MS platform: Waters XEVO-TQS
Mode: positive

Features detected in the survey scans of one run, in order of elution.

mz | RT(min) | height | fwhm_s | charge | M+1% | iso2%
137.668 | 7.32 | 1.4e7 | 73 | - | - | -
143.614 | 7.32 | 6.0e6 | 10 | - | - | -
187.132 | 7.32 | 5.9e6 | 4 | - | - | -
208.891 | 7.34 | 7.7e6 | 9 | - | - | -
200.099 | 7.34 | 7.7e6 | 20 | - | - | -
200.226 | 7.34 | 5.1e6 | 4 | - | - | -
182.515 | 7.35 | 6.7e6 | 20 | - | - | -
208.954 | 7.35 | 6.3e6 | 8 | - | - | -
180.933 | 7.35 | 5.9e6 | 9 | - | - | -
130.647 | 7.35 | 5.9e6 | 13 | - | - | -
118.187 | 7.37 | 6.2e6 | 7 | - | - | -
237.102 | 7.37 | 6.1e6 | 17 | - | - | -
273.093 | 7.37 | 5.8e6 | 10 | - | - | -
137.985 | 7.39 | 1.3e7 | 79 | - | - | -
172.964 | 7.39 | 1.3e7 | 64 | - | - | -
173.027 | 7.39 | 1.3e7 | 80 | - | - | -
209.081 | 7.39 | 7.8e6 | 12 | - | - | -
238.873 | 7.39 | 6.4e6 | 17 | - | - | -
896.323 | 7.39 | 6.2e6 | 5 | - | - | -
171.825 | 7.41 | 2.4e7 | 8 | - | - | -
172.078 | 7.41 | 2.2e7 | 11 | - | - | -
171.698 | 7.41 | 2.1e7 | 13 | - | - | -
171.762 | 7.41 | 2.1e7 | 14 | - | - | -
171.952 | 7.41 | 2.0e7 | 15 | - | - | -
171.635 | 7.41 | 2.0e7 | 14 | - | - | -
171.888 | 7.41 | 1.9e7 | 14 | - | - | -
172.331 | 7.41 | 1.9e7 | 4 | - | - | -
172.015 | 7.41 | 1.9e7 | 22 | - | - | -
171.572 | 7.41 | 1.8e7 | 14 | - | - | -
172.204 | 7.41 | 1.8e7 | 7 | - | - | -
172.141 | 7.41 | 1.8e7 | 13 | - | - | -
172.268 | 7.41 | 1.6e7 | 7 | - | - | -
172.394 | 7.41 | 1.4e7 | 7 | - | - | -
172.458 | 7.41 | 1.4e7 | 24 | - | - | -
172.837 | 7.41 | 1.2e7 | 82 | - | - | -
172.521 | 7.41 | 1.1e7 | 64 | - | - | -
896.450 | 7.41 | 6.9e6 | 7 | - | - | -
130.900 | 7.41 | 6.5e6 | 17 | - | - | -
156.455 | 7.41 | 5.8e6 | 10 | - | - | -
171.509 | 7.43 | 1.4e7 | 47 | - | - | -
137.858 | 7.43 | 1.4e7 | 66 | - | - | -
155.000 | 7.43 | 1.4e7 | 95 | - | - | -
137.795 | 7.43 | 1.3e7 | 74 | - | - | -
172.647 | 7.43 | 1.2e7 | 82 | - | - | -
173.153 | 7.43 | 1.1e7 | 82 | - | - | -
118.123 | 7.43 | 5.9e6 | 7 | - | - | -
173.090 | 7.45 | 1.3e7 | 68 | - | - | -
172.774 | 7.45 | 1.2e7 | 76 | - | - | -
172.584 | 7.45 | 1.0e7 | 63 | - | - | -
113.696 | 7.45 | 7.0e6 | 22 | - | - | -
157.783 | 7.45 | 6.7e6 | 12 | - | - | -
200.542 | 7.45 | 6.1e6 | 16 | - | - | -
143.930 | 7.45 | 6.0e6 | 28 | - | - | -
209.144 | 7.45 | 5.8e6 | 12 | - | - | -
114.138 | 7.45 | 5.5e6 | 7 | - | - | -
89.660 | 7.45 | 5.4e6 | 8 | - | - | -
154.430 | 7.46 | 9.7e6 | 74 | - | - | -
200.036 | 7.46 | 8.4e6 | 21 | - | - | -
201.048 | 7.46 | 8.3e6 | 43 | - | - | -
214.774 | 7.46 | 6.6e6 | 10 | - | - | -
328.692 | 7.48 | 2.3e7 | 8 | - | - | -
329.135 | 7.48 | 1.5e7 | 10 | - | - | -
329.261 | 7.48 | 1.4e7 | 8 | - | - | -
138.048 | 7.48 | 1.2e7 | 94 | - | - | -
329.388 | 7.48 | 7.5e6 | 8 | - | - | -
306.996 | 7.48 | 7.1e6 | 4 | - | - | -
117.744 | 7.48 | 6.8e6 | 19 | - | - | -
131.027 | 7.48 | 5.8e6 | 11 | - | - | -
328.882 | 7.50 | 2.1e7 | 8 | - | - | -
328.755 | 7.50 | 2.1e7 | 8 | - | - | -
328.945 | 7.50 | 2.0e7 | 8 | - | - | -
329.008 | 7.50 | 1.8e7 | 9 | - | - | -
328.819 | 7.50 | 1.8e7 | 9 | - | - | -
326.858 | 7.50 | 1.7e7 | 5 | - | - | -
328.629 | 7.50 | 1.6e7 | 7 | - | - | -
329.072 | 7.50 | 1.6e7 | 8 | - | - | -
328.566 | 7.50 | 1.5e7 | 8 | - | - | -
329.198 | 7.50 | 1.2e7 | 9 | - | - | -
251.018 | 7.50 | 9.5e6 | 7 | - | - | -
250.828 | 7.50 | 9.0e6 | 15 | - | - | -
250.701 | 7.50 | 8.3e6 | 4 | - | - | -
250.638 | 7.50 | 8.2e6 | 5 | - | - | -
250.575 | 7.50 | 7.8e6 | 5 | - | - | -
250.954 | 7.50 | 7.8e6 | 7 | - | - | -
236.912 | 7.50 | 6.9e6 | 48 | - | - | -
216.988 | 7.50 | 5.9e6 | 8 | - | - | -
326.731 | 7.52 | 1.5e7 | 5 | - | - | -
154.873 | 7.52 | 1.3e7 | 95 | - | - | -
154.494 | 7.52 | 1.3e7 | 90 | - | - | -
326.541 | 7.52 | 1.3e7 | 7 | - | - | -
327.237 | 7.52 | 9.0e6 | 4 | - | - | -
182.894 | 7.52 | 8.6e6 | 59 | - | - | -
183.147 | 7.52 | 7.6e6 | 43 | - | - | -
142.729 | 7.52 | 7.3e6 | 14 | - | - | -
200.162 | 7.52 | 7.1e6 | 8 | - | - | -
250.512 | 7.52 | 7.0e6 | 4 | - | - | -
131.090 | 7.52 | 6.9e6 | 32 | - | - | -
250.765 | 7.52 | 6.5e6 | 8 | - | - | -
200.795 | 7.52 | 6.2e6 | 14 | - | - | -
217.114 | 7.52 | 5.5e6 | 19 | - | - | -
157.214 | 7.52 | 5.3e6 | 22 | - | - | -
137.921 | 7.54 | 1.5e7 | 76 | - | - | -
214.647 | 7.54 | 7.1e6 | 52 | - | - | -
117.681 | 7.54 | 6.3e6 | 20 | - | - | -
199.466 | 7.54 | 6.2e6 | 7 | - | - | -
130.774 | 7.54 | 6.2e6 | 13 | - | - | -
138.491 | 7.54 | 5.2e6 | 10 | - | - | -
172.900 | 7.55 | 1.1e7 | 93 | - | - | -
142.918 | 7.55 | 7.0e6 | 24 | - | - | -
143.677 | 7.55 | 6.9e6 | 31 | - | - | -
198.518 | 7.55 | 6.6e6 | 12 | - | - | -
142.539 | 7.55 | 6.4e6 | 16 | - | - | -
181.123 | 7.55 | 6.2e6 | 10 | - | - | -
138.427 | 7.55 | 6.0e6 | 10 | - | - | -
155.189 | 7.57 | 1.1e7 | 86 | - | - | -
137.479 | 7.57 | 1.1e7 | 58 | - | - | -
173.217 | 7.57 | 9.6e6 | 74 | - | - | -
138.238 | 7.57 | 9.2e6 | 74 | - | - | -
200.921 | 7.57 | 7.8e6 | 16 | - | - | -
173.280 | 7.57 | 7.2e6 | 29 | - | - | -
213.951 | 7.59 | 2.3e7 | 3 | - | - | -
214.774 | 7.59 | 9.8e6 | 13 | - | - | -
214.900 | 7.59 | 9.5e6 | 48 | - | - | -
214.710 | 7.59 | 8.6e6 | 46 | - | - | -
214.837 | 7.59 | 8.3e6 | 52 | - | - | -
215.216 | 7.59 | 7.6e6 | 21 | - | - | -
201.111 | 7.59 | 7.1e6 | 50 | - | - | -
214.521 | 7.59 | 6.0e6 | 9 | - | - | -
137.732 | 7.61 | 1.4e7 | 74 | - | - | -
214.963 | 7.61 | 9.6e6 | 48 | - | - | -
142.602 | 7.61 | 6.9e6 | 21 | - | - | -
154.683 | 7.63 | 1.4e7 | 90 | - | - | -
138.174 | 7.63 | 1.2e7 | 75 | - | - | -
199.593 | 7.63 | 6.7e6 | 21 | - | - | -
117.870 | 7.63 | 6.5e6 | 32 | - | - | -
236.786 | 7.63 | 5.4e6 | 7 | - | - | -
154.936 | 7.65 | 1.4e7 | 100 | - | - | -
137.605 | 7.65 | 1.2e7 | 76 | - | - | -
182.831 | 7.65 | 9.1e6 | 85 | - | - | -
157.150 | 7.65 | 8.7e6 | 35 | - | - | -
146.397 | 7.65 | 6.0e6 | 9 | - | - | -
199.783 | 7.66 | 7.6e6 | 17 | - | - | -
157.846 | 7.68 | 7.5e6 | 8 | - | - | -
154.557 | 7.70 | 1.4e7 | 67 | - | - | -
256.963 | 7.70 | 6.9e6 | 14 | - | - | -
155.316 | 7.70 | 5.8e6 | 8 | - | - | -
208.828 | 7.72 | 1.7e7 | 9 | - | - | -
209.081 | 7.72 | 1.6e7 | 10 | - | - | -
209.018 | 7.72 | 1.5e7 | 10 | - | - | -
209.207 | 7.72 | 1.5e7 | 9 | - | - | -
154.810 | 7.72 | 1.5e7 | 82 | - | - | -
209.144 | 7.72 | 1.4e7 | 9 | - | - | -
208.765 | 7.72 | 1.4e7 | 13 | - | - | -
208.891 | 7.72 | 1.3e7 | 14 | - | - | -
209.271 | 7.72 | 1.3e7 | 9 | - | - | -
209.334 | 7.72 | 1.3e7 | 4 | - | - | -
208.701 | 7.72 | 1.3e7 | 7 | - | - | -
208.954 | 7.72 | 1.2e7 | 9 | - | - | -
208.575 | 7.72 | 7.2e6 | 10 | - | - | -
182.515 | 7.72 | 7.0e6 | 16 | - | - | -
181.060 | 7.72 | 6.2e6 | 13 | - | - | -
200.732 | 7.72 | 6.0e6 | 29 | - | - | -
91.747 | 7.72 | 5.9e6 | 8 | - | - | -
110.217 | 7.74 | 1.4e7 | 66 | - | - | -
91.494 | 7.74 | 1.1e7 | 44 | - | - | -
208.638 | 7.74 | 1.0e7 | 8 | - | - | -
238.683 | 7.74 | 8.1e6 | 13 | - | - | -
90.925 | 7.74 | 8.1e6 | 13 | - | - | -
238.810 | 7.74 | 7.5e6 | 9 | - | - | -
198.518 | 7.74 | 6.8e6 | 7 | - | - | -
167.271 | 7.74 | 6.6e6 | 16 | - | - | -
90.039 | 7.75 | 2.0e7 | 49 | - | - | -
90.419 | 7.75 | 2.0e7 | 63 | - | - | -
91.051 | 7.75 | 1.2e7 | 42 | - | - | -
125.840 | 7.75 | 1.1e7 | 84 | - | - | -
138.681 | 7.75 | 9.5e6 | 80 | - | - | -
238.936 | 7.75 | 9.1e6 | 8 | - | - | -
113.696 | 7.75 | 7.8e6 | 25 | - | - | -
140.452 | 7.75 | 6.4e6 | 14 | - | - | -
97.819 | 7.75 | 5.4e6 | 11 | - | - | -
91.684 | 7.77 | 9.8e6 | 62 | - | - | -
113.949 | 7.77 | 9.0e6 | 52 | - | - | -
182.704 | 7.77 | 7.9e6 | 62 | - | - | -
182.957 | 7.77 | 7.9e6 | 54 | - | - | -
157.720 | 7.77 | 6.1e6 | 13 | - | - | -
109.711 | 7.79 | 1.4e7 | 87 | - | - | -
114.075 | 7.79 | 1.0e7 | 63 | - | - | -
186.816 | 7.79 | 9.8e6 | 86 | - | - | -
186.879 | 7.79 | 9.7e6 | 63 | - | - | -
138.934 | 7.79 | 9.5e6 | 78 | - | - | -
141.337 | 7.79 | 7.0e6 | 9 | - | - | -
183.211 | 7.79 | 6.8e6 | 27 | - | - | -
182.578 | 7.79 | 6.6e6 | 32 | - | - | -
154.747 | 7.81 | 1.5e7 | 93 | - | - | -
138.111 | 7.81 | 1.3e7 | 81 | - | - | -
138.870 | 7.81 | 9.7e6 | 92 | - | - | -
113.632 | 7.81 | 8.1e6 | 34 | - | - | -
142.665 | 7.81 | 8.0e6 | 36 | - | - | -
200.542 | 7.81 | 6.3e6 | 13 | - | - | -
216.924 | 7.81 | 6.3e6 | 48 | - | - | -
